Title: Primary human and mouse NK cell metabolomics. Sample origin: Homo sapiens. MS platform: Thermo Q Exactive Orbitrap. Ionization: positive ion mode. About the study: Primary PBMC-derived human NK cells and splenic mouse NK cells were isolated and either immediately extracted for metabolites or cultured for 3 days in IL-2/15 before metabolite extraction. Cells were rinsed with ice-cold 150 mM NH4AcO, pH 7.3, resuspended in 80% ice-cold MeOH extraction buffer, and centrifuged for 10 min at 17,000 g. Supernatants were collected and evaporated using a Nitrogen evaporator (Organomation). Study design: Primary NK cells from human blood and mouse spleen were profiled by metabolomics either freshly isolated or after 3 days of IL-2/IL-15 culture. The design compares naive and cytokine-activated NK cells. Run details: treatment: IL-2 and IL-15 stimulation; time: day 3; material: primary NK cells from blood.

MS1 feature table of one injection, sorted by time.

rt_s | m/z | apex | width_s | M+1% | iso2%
587 | 483.014 | 3.7e4 | 13 | - | -
587 | 242.641 | 3.1e4 | 17 | - | -
587 | 649.929 | 3.0e4 | 17 | - | -
587 | 262.139 | 2.7e4 | 10 | - | -
587 | 708.795 | 2.6e4 | 24 | - | -
587 | 471.058 | 2.5e4 | 13 | - | -
587 | 212.078 | 2.3e4 | 77 | - | -
587 | 546.998 | 1.7e4 | 13 | - | -
587 | 212.115 | 1.5e4 | 20 | - | -
587 | 823.928 | 1.4e4 | 24 | - | -
587 | 112.108 | 1.2e4 | 72 | - | -
587 | 212.128 | 1.1e4 | 31 | - | -
587 | 153.091 | 1.1e4 | 160 | - | -
587 | 212.062 | 9.1e3 | 42 | - | -
587 | 109.065 | 8.7e3 | 156 | - | -
587 | 139.075 | 8.2e3 | 65 | - | -
587 | 156.102 | 7.5e3 | 133 | - | -
587 | 180.102 | 7.2e3 | 31 | - | -
587 | 183.101 | 6.8e3 | 136 | - | -
587 | 536.164 | 5.8e3 | 17 | - | -
590 | 619.946 | 8.2e4 | 21 | - | -
590 | 620.072 | 7.3e4 | 21 | - | -
590 | 620.197 | 6.2e4 | 17 | - | -
590 | 619.821 | 5.8e4 | 24 | 59 | -
590 | 708.509 | 5.6e4 | 24 | - | -
590 | 708.366 | 4.8e4 | 24 | - | -
590 | 319.504 | 3.5e4 | 105 | - | -
590 | 826.260 | 1.7e4 | 21 | - | -
590 | 172.097 | 1.4e4 | 101 | - | -
590 | 172.152 | 1.2e4 | 163 | - | -
590 | 98.985 | 1.2e4 | 79 | - | -
590 | 741.060 | 1.1e4 | 21 | - | -
590 | 991.310 | 1.1e4 | 17 | - | -
590 | 369.022 | 8.5e3 | 140 | - | -
590 | 190.050 | 7.5e3 | 75 | - | -
593 | 708.652 | 3.8e4 | 24 | - | -
593 | 620.448 | 2.4e4 | 21 | - | -
593 | 826.426 | 1.9e4 | 17 | - | -
593 | 708.938 | 1.4e4 | 35 | - | -
593 | 620.573 | 1.2e4 | 17 | - | -
